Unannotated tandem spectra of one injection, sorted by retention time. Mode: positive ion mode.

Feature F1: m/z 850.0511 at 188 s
Ion m/z	abundance %
107.9801	15.4
123.1236	16.4
202.1123	14.3
206.1253	13.6
228.1131	13.6
234.8687	13.3
257.9406	16.8
276.9723	17.1
285.1771	12.9
295.9309	12.9
319.9374	18.2
320.9121	16.1
359.9400	12.9
411.9359	17.1
461.0746	14.7
486.3045	13.6
523.9527	13.3
526.9089	14.7
563.9664	12.9
592.1653	14.3
635.9587	19.9
641.3556	17.1
676.0082	16.1
698.4236	15.0
710.0856	14.7
807.9966	100.0
808.2203	16.4
808.9871	17.8

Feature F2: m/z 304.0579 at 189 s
Ion m/z	abundance %
50.9711	20.3
72.0890	13.2
90.0441	10.7
102.0919	18.2
115.0582	17.8
117.0700	50.0
118.0803	51.2
120.0569	15.3
120.8551	18.2
121.0543	13.2
123.1180	21.9
145.0493	21.5
146.0513	21.1
158.9422	16.1
190.0747	16.5
198.1294	14.1
202.1048	17.8
203.8686	12.0
205.0724	15.3
216.8892	16.1
216.9521	100.0
217.9537	19.4
242.9004	16.1
244.9812	15.3
254.9163	9.9
292.8441	10.3
302.0949	11.2
304.0595	14.1

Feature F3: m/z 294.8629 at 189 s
Ion m/z	abundance %
95.8751	18.4
98.0583	13.1
99.0419	15.6
101.0219	12.2
102.0902	68.6
110.0980	24.3
115.0389	17.8
115.0646	12.5
123.1162	56.1
124.1161	13.1
128.1062	17.8
133.1014	13.1
141.1339	15.6
143.0935	16.5
144.0596	10.9
145.0508	100.0
158.9898	14.6
159.0660	23.0
162.0764	14.3
171.8504	10.3
174.0910	10.6
176.8037	13.7
202.1046	35.5
203.1141	14.0
216.1252	15.9
227.1383	16.8
228.1343	11.2
245.1545	13.4

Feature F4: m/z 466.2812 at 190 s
Ion m/z	abundance %
64.9127	12.1
146.0997	9.9
168.1191	11.1
172.0750	11.3
207.1670	9.9
216.1007	9.9
223.1125	10.3
238.1564	10.7
250.1754	12.3
268.1375	15.0
269.1553	17.2
298.1301	10.5
320.1622	10.3
325.2355	9.5
330.1967	14.3
340.1827	11.1
344.2206	17.2
354.2099	15.0
359.2442	12.1
372.2109	15.1
404.2375	9.9
405.2412	11.5
419.8022	10.1
429.2914	9.5
434.2520	33.5
435.2488	15.0
464.3095	9.5
466.2779	100.0

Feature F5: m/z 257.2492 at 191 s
Ion m/z	abundance %
102.0932	100.0
128.0032	42.8
169.0986	34.1
170.0446	49.4
173.8995	49.4
178.9086	30.8
181.1009	51.7
182.1121	49.4
183.0980	54.9
184.1023	54.9
190.0694	18.7
197.1195	38.5
198.1270	70.3
198.9260	31.9
199.1360	62.6
212.1345	42.8
213.1451	51.7
228.9920	36.3
229.0974	24.2
232.2805	18.7

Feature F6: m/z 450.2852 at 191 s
Ion m/z	abundance %
99.0859	28.8
110.0990	30.1
114.0847	25.8
131.0520	37.4
154.1290	31.3
174.0938	38.6
176.1111	27.0
179.0874	30.1
203.0851	33.7
220.1019	27.0
242.1195	25.8
247.2157	33.1
265.1378	35.0
270.1194	30.7
283.8279	25.8
284.1231	24.5
327.1586	31.9
371.2424	27.0
388.2001	60.1
390.2279	28.2
391.2462	27.6
398.8850	25.8
405.2468	26.4
418.2622	27.6
419.2636	32.5
420.2469	35.0
422.2564	32.5
450.2794	100.0

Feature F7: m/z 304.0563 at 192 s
Ion m/z	abundance %
91.0536	12.4
99.0454	16.9
102.0900	12.1
110.0709	11.6
115.0220	14.4
116.1074	26.3
117.0701	33.9
118.0767	41.2
118.8463	12.1
119.0851	9.9
119.1155	10.4
133.9824	12.7
142.1242	11.9
145.0504	24.3
172.9560	13.8
179.1191	17.8
179.1511	12.7
181.8222	17.5
188.8559	11.6
192.0888	11.0
198.9345	15.3
200.1406	16.4
202.1019	12.1
216.1228	9.9
216.9516	100.0
217.9783	11.6
218.1605	14.1
244.9803	18.1

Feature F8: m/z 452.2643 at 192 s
Ion m/z	abundance %
116.1025	35.4
117.0781	34.7
128.0641	34.0
129.9789	36.7
132.0840	31.3
133.1061	34.0
139.0993	38.1
143.0891	28.6
148.1154	34.0
152.1833	27.2
161.9068	28.6
197.0861	36.1
206.1040	34.7
208.1107	27.2
239.0942	34.7
242.0546	29.9
296.1849	40.8
340.2320	32.6
344.2232	33.3
356.1964	32.0
372.2108	74.8
373.2509	43.5
403.2257	29.9
404.2431	66.0
405.2541	27.9
419.2551	65.3
420.2715	27.9
450.2809	100.0

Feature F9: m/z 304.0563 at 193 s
Ion m/z	abundance %
80.9560	7.1
90.0479	7.5
99.0443	6.8
103.0576	9.0
110.0939	6.2
115.0450	8.5
115.0529	7.0
116.1035	15.5
117.0719	32.0
118.0827	12.6
119.0351	6.5
123.1194	12.7
128.0798	7.9
140.9190	7.1
140.9851	7.3
141.8822	6.5
145.0514	7.8
159.0678	14.3
160.9989	6.7
161.9625	6.1
168.9718	6.7
202.1191	7.9
216.1163	7.1
216.9514	100.0
217.9540	6.7
237.0979	9.3
239.1557	6.5
244.9841	14.1

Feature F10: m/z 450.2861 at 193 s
Ion m/z	abundance %
94.0636	21.0
99.8680	20.6
115.0433	19.4
123.1158	17.7
155.0868	19.4
160.0860	21.4
167.0834	17.7
178.0791	22.6
197.7711	21.4
202.1070	37.1
232.1350	19.8
232.1623	19.0
242.9751	20.2
255.1676	18.5
267.1542	21.4
271.1410	18.1
271.9445	19.4
307.1563	21.0
317.0644	18.5
324.2011	18.5
340.1879	25.4
357.2337	48.0
371.2617	20.6
388.2528	43.9
389.2575	21.0
418.2574	23.0
419.2551	21.8
450.2847	100.0

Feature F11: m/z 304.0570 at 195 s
Ion m/z	abundance %
90.0479	4.3
113.1533	4.0
115.0549	12.4
116.0466	5.8
117.0682	12.5
118.0762	9.1
119.0090	3.1
119.0937	5.9
120.0012	1.7
122.0638	1.1
147.1215	4.5
176.0583	4.0
204.0534	4.5
212.0655	3.9
216.8073	3.5
216.9513	100.0
217.9554	9.5
218.0751	3.9
219.1728	1.9
221.1099	5.2
224.1210	4.1
227.9150	5.8
232.1379	3.6
244.9788	18.8

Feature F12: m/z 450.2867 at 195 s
Ion m/z	abundance %
116.1090	10.0
122.0989	7.9
139.9637	7.8
143.0819	8.3
144.0238	7.2
171.0832	11.5
173.0946	9.8
180.1833	7.5
201.1412	8.9
220.0989	8.6
272.1282	7.5
297.2087	8.9
324.1898	14.6
328.2142	14.9
338.2010	8.5
340.2979	8.1
356.2254	12.6
358.2206	7.4
367.1085	7.4
370.2348	14.9
388.2438	28.0
390.2650	13.2
413.8777	9.1
418.2576	32.3
419.2614	12.4
420.2590	11.9
448.2886	8.8
450.2818	100.0

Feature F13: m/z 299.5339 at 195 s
Ion m/z	abundance %
56.9020	24.3
99.0443	15.3
101.0229	31.9
102.0900	47.2
106.9589	27.1
110.1001	27.1
112.9882	19.4
115.0689	39.6
116.1093	31.9
122.0484	21.5
123.1170	100.0
143.0962	68.8
145.0504	80.6
146.0516	24.3
146.9694	29.2
158.9297	23.6
159.0702	17.4
161.0923	29.2
169.0882	27.8
172.1167	36.1
202.1075	61.1
203.1021	25.0
216.1251	25.7
217.1297	27.8
227.1255	23.6
229.0719	26.4
245.1483	17.4
284.1767	24.3

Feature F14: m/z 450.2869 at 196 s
Ion m/z	abundance %
119.0525	2.1
122.0962	2.1
129.0726	1.7
141.0725	2.5
169.0999	2.3
172.1128	1.7
205.1450	1.8
207.1203	2.4
218.1148	1.9
223.1448	1.9
233.1330	2.6
253.1235	1.9
296.2056	3.3
310.2117	2.4
324.1932	4.8
328.2289	2.2
338.2131	3.2
342.2412	2.2
356.2231	9.6
357.2311	4.4
360.2183	2.0
370.2381	2.9
388.2477	14.6
389.2534	3.0
418.2590	24.8
419.2600	11.5
420.2602	2.1
450.2842	100.0

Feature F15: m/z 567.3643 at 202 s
Ion m/z	abundance %
117.9561	41.5
121.0981	42.5
123.1159	36.8
124.1217	44.3
126.0516	34.9
145.0503	27.4
166.1614	100.0
184.0968	32.1
202.1218	32.1
203.1077	34.9
212.9242	40.6
284.1801	34.0
285.1762	71.7
320.1620	32.1
321.2099	26.4
380.9609	36.8
436.3384	30.2
442.8104	25.5
443.8035	31.1
456.6709	25.5
474.3664	31.1
485.2769	37.7
485.3010	41.5
487.2848	30.2
512.2833	26.4
522.9104	28.3
545.9650	36.8
567.3584	61.3

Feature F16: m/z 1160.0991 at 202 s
Ion m/z	abundance %
48.9969	5.9
79.0600	9.8
112.0403	6.8
158.0426	5.5
185.1163	8.1
235.2656	6.5
238.1082	6.0
239.0894	100.0
240.0880	18.6
241.0657	20.2
241.7324	5.4
242.0079	5.4
245.1109	5.7
301.0684	7.3
306.0618	4.4
473.7814	6.5
502.0240	7.7
633.7027	4.9
634.7352	6.4
706.6642	5.2
716.7844	5.0
818.5858	4.9
841.5851	5.2
851.4524	6.5
909.2032	4.4
966.5520	4.9
976.7077	4.2
1021.9418	6.0

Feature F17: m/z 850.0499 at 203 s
Ion m/z	abundance %
161.0367	14.7
183.9592	23.3
232.9210	13.2
236.9597	13.9
240.0953	15.4
250.9378	16.5
319.9363	16.2
344.3781	16.2
433.1764	13.2
454.3646	12.4
523.9261	12.8
544.0232	14.3
547.3194	12.8
561.9526	12.4
574.0718	14.3
583.9468	12.4
583.9829	14.3
586.9662	13.5
601.1599	12.4
635.9747	13.2
644.5813	12.4
655.9609	15.4
675.9773	17.7
676.9947	12.4
695.9920	15.4
696.9736	15.0
807.9968	100.0
809.0002	43.2

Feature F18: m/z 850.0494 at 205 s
Ion m/z	abundance %
175.9923	15.6
236.9583	19.3
254.9610	19.7
258.9554	18.0
285.1708	14.3
319.9522	14.8
339.9273	14.3
348.9547	14.8
359.9482	16.8
370.2500	16.4
388.9899	16.8
470.4692	13.9
471.9414	28.3
480.0013	17.2
498.5521	18.8
515.9346	13.5
522.7834	13.9
543.9709	19.3
561.3726	14.8
606.0449	13.9
613.8949	15.6
622.2024	13.5
658.2509	18.0
675.9924	18.8
678.0258	18.4
808.0051	100.0
809.0043	43.8
809.9752	14.8

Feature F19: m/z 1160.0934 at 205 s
Ion m/z	abundance %
172.0358	10.6
238.9834	15.3
239.0878	100.0
240.0987	35.0
240.1231	16.2
241.0757	10.6
320.1552	5.6
398.8930	8.5
528.3271	5.0
588.3898	3.2
599.3559	4.1
615.6467	5.9
642.7537	4.7
650.8066	9.7
698.7089	7.9
756.2217	8.5
771.6462	8.2
802.0153	9.4
803.5435	7.4
810.6395	7.6
826.7325	16.5
850.1934	12.4
861.6758	13.2
903.6913	8.5
943.9837	6.8
951.5938	11.2
966.5714	10.9
994.6102	9.4

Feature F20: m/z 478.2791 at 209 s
Ion m/z	abundance %
117.0738	33.6
120.1604	33.6
136.0754	34.4
164.9165	29.8
169.1142	55.0
184.1104	38.9
189.0965	37.4
199.1141	45.8
203.1022	32.1
206.1113	33.6
213.0928	32.1
252.0994	37.4
255.1526	32.8
255.2916	34.4
282.0637	37.4
295.1308	29.0
295.1615	32.1
300.8752	29.8
312.1399	43.5
353.1946	32.8
355.1761	29.8
358.8501	43.5
374.2512	50.4
446.2501	84.7
448.2682	84.7
448.4785	33.6
449.2620	35.9
478.2816	100.0

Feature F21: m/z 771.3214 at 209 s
Ion m/z	abundance %
106.0655	9.0
110.9727	6.9
165.8072	7.3
173.0476	7.1
200.9043	13.4
289.1810	9.4
294.1503	7.6
315.9703	7.3
332.8930	9.6
333.1036	8.4
353.1863	100.0
354.1891	24.5
354.3401	7.8
355.1938	14.9
408.8481	6.9
415.1116	11.3
416.1159	7.1
417.1164	14.3
419.1157	10.5
420.1163	7.1
434.7064	12.0
435.1374	19.5
436.1287	8.0
437.1343	32.3
438.1407	7.6
455.9018	10.3
523.8897	7.1
528.9402	8.2

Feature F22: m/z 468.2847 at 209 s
Ion m/z	abundance %
107.9679	7.5
115.0540	8.0
144.0809	50.0
145.0810	14.6
154.0923	6.7
162.0942	6.4
176.0214	9.4
180.1021	12.4
189.1787	6.2
192.0915	11.4
194.1272	6.9
207.1040	6.4
210.1108	6.4
212.1279	33.9
213.1335	11.9
224.1263	8.4
233.1216	8.2
235.0247	6.7
266.1402	6.9
317.8517	6.4
325.9107	8.0
328.6615	6.5
339.2084	6.5
355.1498	7.7
355.2025	100.0
356.2039	46.5
357.1968	7.0
465.3052	8.0

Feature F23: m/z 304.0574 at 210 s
Ion m/z	abundance %
52.0754	3.2
81.0546	2.9
84.0290	4.2
89.0364	3.5
90.0460	2.9
91.0555	4.1
115.0560	14.2
116.0638	2.9
117.0300	2.9
117.0720	45.0
118.0777	16.7
119.0813	4.1
125.0370	3.2
133.0854	3.4
144.0764	3.3
171.9888	3.8
183.8917	3.3
184.1104	3.2
200.1095	4.3
208.9613	4.2
216.9519	100.0
216.9944	4.6
217.9543	15.5
244.9845	6.0
245.9842	3.8
259.0001	3.6
289.1775	3.4
304.0606	3.4

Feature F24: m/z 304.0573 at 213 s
Ion m/z	abundance %
53.0813	2.0
59.8919	2.3
65.9026	2.9
77.9245	2.0
89.0399	2.9
90.0460	3.5
91.0498	2.3
102.0933	2.6
103.0543	2.6
106.0388	2.0
115.0548	8.5
117.0701	34.8
118.0774	11.3
119.0856	4.9
123.1152	2.4
126.0249	2.6
145.0551	2.2
153.9931	2.5
154.8514	2.2
180.0899	2.9
184.8728	2.9
197.9447	2.5
198.1940	2.2
216.0607	2.4
216.9513	100.0
217.9568	4.2
240.8978	2.1
244.9836	7.5

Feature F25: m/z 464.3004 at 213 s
Ion m/z	abundance %
97.0656	25.3
102.0922	19.0
145.1031	20.8
158.0753	26.2
166.0738	19.9
193.0970	29.4
210.0618	20.8
212.1090	17.7
213.1480	21.7
214.9154	20.4
216.9597	18.6
221.1337	19.5
234.1406	17.7
242.9254	17.7
247.0186	24.9
268.8484	18.1
285.1405	27.6
290.0175	21.3
338.2090	19.0
371.1849	19.9
371.2232	18.6
380.3709	18.6
398.2334	19.9
402.2608	29.0
403.2734	18.1
432.2641	49.3
462.2758	46.6
464.2999	100.0

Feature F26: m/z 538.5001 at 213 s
Ion m/z	abundance %
150.9654	74.6
184.8484	74.6
228.1014	54.5
230.0111	98.2
230.9085	63.6
244.9770	100.0
269.9395	100.0
278.9237	81.8
280.8583	67.3
310.8718	56.3
314.8498	70.9
321.1031	38.2
342.9244	60.0
394.0187	29.1
394.2597	27.3
395.8895	63.6
396.0202	12.7
409.8709	65.5
418.1157	25.5
424.4680	80.0
428.8957	72.7
433.5079	96.4
446.2011	40.0
456.9264	63.6
463.8359	72.7
507.4974	96.4
525.9325	12.7

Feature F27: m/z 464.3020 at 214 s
Ion m/z	abundance %
73.9924	12.4
98.0952	17.8
109.0667	12.1
121.0544	13.7
126.1011	14.0
135.1043	11.6
137.0577	12.1
143.0819	17.0
188.0525	12.7
191.1052	12.9
193.0996	12.1
212.1061	14.0
216.9538	11.9
223.1240	22.1
232.1804	14.0
234.0401	13.2
276.1485	15.6
306.1922	11.9
328.1916	15.6
375.2759	12.9
388.2090	12.7
402.2613	14.0
404.1292	15.1
432.2721	45.0
433.2750	33.4
434.2916	19.7
442.2453	14.8
464.2999	100.0

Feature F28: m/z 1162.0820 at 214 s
Ion m/z	abundance %
107.9679	14.6
117.0544	15.4
123.9422	17.9
133.9892	18.7
159.0677	24.4
181.0453	13.8
238.1471	13.8
239.0882	32.9
241.0670	100.0
241.1010	20.7
246.0685	18.7
336.8007	13.4
392.9014	16.7
396.8920	15.4
474.7655	15.0
529.7964	17.5
619.7372	18.7
693.4471	15.4
758.8069	15.0
794.5809	12.2
797.1019	13.8
800.2461	13.4
898.6602	13.4
901.6877	14.2
943.8855	11.0
943.9763	27.2
966.6143	11.4
969.8967	14.2

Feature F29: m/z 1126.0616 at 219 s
Ion m/z	abundance %
107.9161	24.8
192.9456	51.3
205.0591	100.0
206.0683	23.0
208.0760	36.3
390.9980	31.0
518.1245	31.0
526.4161	21.2
550.7048	30.1
559.1392	22.1
571.6992	31.9
574.8586	54.9
659.7524	31.0
659.8138	19.5
709.7945	29.2
713.0168	24.8
799.1539	23.0
879.3502	38.1
879.7634	27.4
888.8364	27.4
889.9879	29.2
905.8637	38.9
944.0101	23.9
944.0294	20.3
945.0594	17.7
963.9611	20.3
965.8839	24.8
978.9731	22.1

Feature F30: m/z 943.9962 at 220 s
Ion m/z	abundance %
107.9699	19.8
150.9677	16.5
158.9648	15.6
320.1336	23.1
330.2472	16.5
363.8666	18.4
424.4661	21.2
427.1825	18.4
480.9127	22.2
498.9962	15.6
507.4926	30.2
508.0936	19.3
539.1873	19.3
543.7491	15.1
556.8309	21.2
561.7212	21.7
628.7873	17.0
629.3065	15.6
652.8641	18.9
676.0574	15.1
697.6724	25.0
751.6799	21.2
772.9676	16.0
789.9590	20.3
790.1100	18.9
863.4814	14.6
902.0001	16.0
943.9975	100.0

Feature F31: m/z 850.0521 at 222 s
Ion m/z	abundance %
135.0035	28.1
169.0649	23.0
175.9896	49.0
203.0737	23.5
216.9597	20.4
231.0566	19.9
248.9240	20.4
308.9552	17.9
431.9511	25.0
434.9470	19.9
445.9193	19.9
454.9332	17.9
471.9638	20.9
485.2786	19.4
523.9735	29.1
551.8779	17.9
583.9822	22.4
656.9797	21.4
673.0492	21.9
687.2138	23.5
693.9765	20.4
695.9913	18.4
804.6154	22.4
807.9979	100.0
808.1477	18.4
808.9938	24.5
809.0437	20.9
810.0215	20.4

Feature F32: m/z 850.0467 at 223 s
Ion m/z	abundance %
135.0071	31.8
136.0636	21.2
153.0067	20.6
154.0004	25.9
175.9842	23.5
184.9619	27.1
209.9404	30.6
299.9160	20.6
312.9313	20.0
339.9857	26.5
340.9258	24.7
350.9611	20.0
357.0499	19.4
359.0194	21.8
406.1559	22.9
461.8231	19.4
468.8727	22.4
523.9803	31.2
543.9293	20.0
543.9537	20.0
656.0104	21.8
662.2237	19.4
675.9803	43.5
693.9990	38.2
753.4540	23.5
807.7908	22.9
807.9945	100.0
809.0158	27.1

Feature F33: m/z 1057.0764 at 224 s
Ion m/z	abundance %
136.0755	98.1
267.0596	25.5
282.1837	24.5
283.1508	27.4
330.4062	34.0
456.1818	23.6
487.4509	32.1
537.9908	32.1
563.9779	29.2
592.1025	19.8
638.1241	29.2
696.5422	17.9
696.6735	19.8
760.5123	27.4
769.9489	25.5
782.8926	34.9
787.5997	17.9
829.5264	30.2
899.9367	35.8
909.5690	27.4
943.9976	100.0
944.0681	15.1
944.9734	21.7
946.0382	38.7
951.5496	20.8
958.8572	25.5
995.9025	28.3
1004.7466	28.3

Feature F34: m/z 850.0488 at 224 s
Ion m/z	abundance %
135.0001	15.4
216.9478	13.4
238.9338	20.4
245.9403	15.1
261.9647	12.0
270.9735	14.4
299.9229	18.1
319.9447	16.4
325.9930	14.7
340.9110	15.7
351.0729	16.1
411.9563	12.0
431.9445	12.7
451.9450	13.0
451.9789	13.0
453.6560	12.4
491.7843	13.0
492.7426	14.7
563.9496	12.0
565.7707	14.1
583.9896	16.4
600.1252	13.7
677.0045	12.0
695.9854	12.0
807.8167	14.7
807.9989	100.0
808.9765	55.9
810.0056	13.0

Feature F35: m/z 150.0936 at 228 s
Ion m/z	abundance %
67.9253	12.0
106.0654	33.7
107.0536	52.2
107.0688	100.0
121.0806	58.7

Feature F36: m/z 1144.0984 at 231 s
Ion m/z	abundance %
45.9866	16.7
155.9629	14.6
203.0710	15.6
213.7874	18.4
223.0929	100.0
224.0961	25.3
224.1211	15.3
225.0905	17.4
225.1412	11.5
226.0949	11.5
241.1048	18.4
260.0229	14.9
277.1416	15.3
324.2098	12.5
339.0325	11.8
400.8630	16.3
442.8609	16.7
455.8550	14.6
514.7687	11.5
617.7274	14.2
647.0496	17.7
746.7174	11.5
758.6536	13.5
822.6171	12.2
835.6146	11.8
844.7180	11.8
896.3707	16.7
944.0005	14.6

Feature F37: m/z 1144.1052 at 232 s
Ion m/z	abundance %
63.9095	7.9
146.1766	9.3
163.8498	10.3
201.7824	8.4
220.7549	8.1
223.0953	100.0
223.1419	11.1
224.0998	17.7
241.1044	10.8
367.1313	9.6
422.2318	9.6
460.9254	8.8
594.7160	8.1
596.6445	11.8
623.8760	10.1
701.1040	9.6
703.0024	8.1
729.8932	7.6
742.7846	8.6
806.7901	9.1
807.6496	8.6
848.7772	12.0
873.5405	8.8
910.8784	8.1
943.9846	18.7
944.0825	9.3
944.9756	11.5
947.0061	12.3

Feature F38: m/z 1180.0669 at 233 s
Ion m/z	abundance %
113.0453	10.1
255.1039	14.5
256.0680	11.6
258.9744	11.6
259.0564	100.0
260.0614	34.8
261.0733	15.6
305.9539	8.7
326.0973	14.1
459.8920	15.6
462.8503	15.2
498.8095	13.0
529.6907	16.3
589.8481	14.1
713.4792	11.2
728.7000	12.7
802.4092	12.3
807.5930	9.1
847.8555	11.6
921.0038	10.9
922.0369	9.4
943.9894	27.2
944.9698	10.9
945.0079	28.6
948.2988	9.4
956.6217	18.8
971.5643	13.8
979.1599	10.1

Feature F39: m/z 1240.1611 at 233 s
Ion m/z	abundance %
73.8760	49.1
109.9727	42.8
258.1071	38.4
259.0705	43.8
259.1223	63.4
260.1248	30.3
266.7670	21.4
319.1544	100.0
320.1549	35.7
320.1798	17.9
323.2105	22.3
339.0249	25.0
339.1825	26.8
617.2275	39.3
688.4089	40.2
699.1608	17.9
774.7772	26.8
777.6891	31.2
780.6281	29.5
862.6043	33.9
871.1832	25.0
895.0359	44.7
908.4593	33.9
913.5594	57.1
964.6348	18.8
983.3870	33.9
1074.6364	33.0
1104.3754	30.3

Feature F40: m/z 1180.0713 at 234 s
Ion m/z	abundance %
120.9251	9.6
158.9608	17.3
159.8089	9.2
222.7434	12.9
259.0590	100.0
259.1344	13.6
260.0290	13.3
260.0579	18.1
274.9984	12.9
332.1159	14.0
441.2995	12.2
604.9078	16.2
660.4066	14.4
668.7749	8.5
679.7517	14.0
707.7753	14.0
742.7028	10.0
791.7606	10.3
806.1170	16.6
888.9366	9.2
904.7971	11.4
906.9716	11.8
919.2947	11.1
931.6644	12.9
943.9965	55.0
945.0021	26.6
997.5422	10.3
1112.9299	17.7

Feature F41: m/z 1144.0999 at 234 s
Ion m/z	abundance %
155.9528	15.6
178.0230	16.7
179.9642	13.6
223.0946	100.0
223.1357	13.6
224.0984	13.6
225.1100	16.7
241.1076	33.5
293.1711	21.0
342.1652	9.7
365.0442	16.3
429.8643	10.1
755.1045	8.9
800.7183	8.9
822.6732	17.5
823.7982	13.6
831.5108	15.6
840.4418	15.2
850.6913	11.3
875.7649	8.2
875.9357	11.3
922.0121	10.1
922.0545	12.8
943.9803	33.5
946.7728	16.3
1022.9531	11.7
1033.4065	12.8
1107.5848	9.3

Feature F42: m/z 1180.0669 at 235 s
Ion m/z	abundance %
83.8720	13.3
134.9977	12.4
164.0892	15.5
165.9402	14.2
217.1266	16.4
221.1156	16.8
259.0574	100.0
260.0594	69.0
263.1643	23.9
310.9030	17.7
354.6656	14.2
391.1866	15.5
425.3371	14.6
502.2287	20.8
577.1031	13.3
602.4725	17.3
626.8469	12.4
700.7925	13.3
744.6185	15.0
746.1943	15.9
784.9652	17.7
894.7971	17.7
899.9602	11.9
926.7319	15.5
943.8109	13.3
943.9933	25.7
944.9968	16.8
954.5291	12.8

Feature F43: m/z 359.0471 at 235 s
Ion m/z	abundance %
78.9609	16.7
107.8540	18.2
132.0545	16.3
133.0600	15.5
143.8851	19.4
149.0167	98.8
150.0208	50.8
151.0067	18.2
157.0782	16.3
159.0248	22.2
159.0428	17.9
160.0534	66.7
164.0251	21.0
174.0660	31.0
176.0079	17.1
192.0265	25.8
192.0471	17.9
192.0741	16.7
200.0783	17.9
202.9317	20.2
203.0536	17.5
204.9155	18.7
215.0085	15.5
233.9792	100.0
234.9772	16.3
266.0165	42.1
288.8151	15.1
297.6831	20.6

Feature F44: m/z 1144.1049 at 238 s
Ion m/z	abundance %
112.8993	10.0
165.1926	13.0
186.0245	9.2
201.0847	8.9
217.8781	6.4
223.0962	100.0
224.0976	9.2
226.1155	6.6
241.1077	7.4
242.1194	7.2
329.1269	9.2
350.3872	7.6
535.7728	7.0
594.0804	6.2
623.9904	6.2
701.7629	6.4
709.7150	7.0
745.6514	6.8
750.6979	7.4
831.0522	6.0
914.7087	7.2
922.4297	6.0
935.5630	7.7
943.9973	28.5
944.1174	6.8
944.9738	6.6
945.9684	9.8
974.5878	7.7

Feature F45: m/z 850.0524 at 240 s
Ion m/z	abundance %
135.0047	10.6
173.9938	10.3
181.9561	10.1
213.9971	10.6
274.9226	14.4
276.9625	14.1
302.9290	10.1
319.9271	10.1
327.9940	10.6
431.9260	11.5
446.8862	12.6
451.9281	10.6
463.4455	10.9
489.1265	12.1
495.8710	12.1
543.9531	11.5
544.7564	11.2
563.9650	14.4
566.4621	12.6
599.2820	12.4
617.0740	11.2
669.8718	14.7
675.9978	21.6
695.9883	10.9
696.2953	10.3
807.9930	100.0
809.0069	23.0
809.9734	11.5

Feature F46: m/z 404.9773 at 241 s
Ion m/z	abundance %
147.9530	41.5
149.0663	47.9
151.0264	52.1
180.9749	43.6
189.0115	54.2
190.9620	42.6
203.0125	58.5
205.9426	48.9
213.9127	40.4
218.0485	41.5
230.9869	45.8
233.0363	43.6
234.0978	47.9
236.9395	45.8
238.9800	47.9
239.9823	47.9
249.9738	100.0
251.9724	52.1
254.9155	44.7
256.9461	41.5
257.9153	48.9
276.9791	40.4
295.9567	48.9
297.9610	52.1
307.0305	45.8
311.0190	42.6
337.0197	46.8
403.2132	41.5

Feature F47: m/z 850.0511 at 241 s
Ion m/z	abundance %
149.9716	22.5
175.9895	18.8
245.9279	18.3
259.0608	31.9
268.9298	22.5
296.6848	19.3
338.7684	18.8
358.1941	17.8
474.9213	18.3
543.9717	16.9
571.3041	18.8
582.7110	18.3
608.7863	17.4
610.9144	18.3
613.6033	18.3
632.0803	18.3
638.7227	18.3
640.0160	23.0
656.0155	19.3
664.5151	23.9
675.9600	30.5
676.0013	19.3
696.0172	16.9
704.8663	18.3
727.8298	17.4
788.0300	22.5
807.9962	100.0
808.9968	34.3

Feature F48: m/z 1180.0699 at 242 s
Ion m/z	abundance %
107.9740	10.3
127.0322	11.5
135.0001	10.3
175.9552	11.9
179.8495	7.7
204.9641	9.1
224.0196	9.4
258.1390	8.7
259.0593	100.0
260.0621	8.9
261.3145	7.7
441.1533	9.8
526.1512	9.8
588.1960	10.5
685.6491	8.0
710.7385	7.3
727.5184	7.7
743.7828	12.6
771.8279	8.7
806.8748	11.5
822.1257	10.5
853.3873	8.0
877.5700	7.7
881.6533	9.8
893.2682	15.5
924.8612	7.5
943.9808	21.1
1025.4567	7.5

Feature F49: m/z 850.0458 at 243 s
Ion m/z	abundance %
195.0014	16.0
216.9742	17.0
225.0007	26.0
245.9310	17.9
259.0576	16.5
313.2941	20.3
319.9305	32.5
319.9554	15.1
337.9557	16.0
339.9710	19.8
354.9245	17.5
359.9629	18.9
389.9833	19.8
416.7775	19.3
432.9483	21.2
461.9985	15.1
542.8768	16.5
543.9435	17.0
543.9517	15.6
544.0042	24.1
563.9619	18.9
635.9542	14.6
672.8268	17.5
675.9613	49.5
695.7284	17.0
695.9968	27.8
713.7343	14.6
807.9984	100.0

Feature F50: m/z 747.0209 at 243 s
Ion m/z	abundance %
238.9342	18.5
239.9863	16.3
241.9862	19.8
253.9985	18.5
254.9144	18.9
255.9278	11.8
272.0049	15.5
282.0045	32.9
287.9894	15.3
295.9566	41.9
296.9561	21.7
297.9448	13.1
297.9712	22.8
329.9443	13.1
331.9377	27.5
336.9969	38.9
338.0120	15.9
338.9604	27.3
338.9965	11.8
356.9702	22.2
370.9848	50.3
371.9906	12.7
372.9629	24.7
373.9775	12.3
374.9471	17.4
404.9741	100.0
405.9757	18.3
406.9724	41.5

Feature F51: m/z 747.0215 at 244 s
Ion m/z	abundance %
238.9330	13.7
240.9818	10.7
241.9775	11.8
249.9783	12.5
254.9124	15.0
256.9127	15.6
272.0111	14.5
274.0015	12.2
274.9787	12.7
282.0056	12.1
289.9816	14.1
295.9543	41.2
296.9569	15.7
297.9541	25.4
297.9832	11.5
307.9898	11.3
329.9393	11.3
337.0005	35.5
338.9629	11.0
356.9804	10.6
370.9838	56.1
371.9884	13.9
372.9527	29.2
372.9835	30.8
373.9864	13.6
374.9459	14.6
404.9768	100.0
406.9731	50.6

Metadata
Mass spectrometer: maXis
Run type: standard
Extract: methanol
Dose: 10 µM
Title: NIH Pharmacologically Active Library
MassIVE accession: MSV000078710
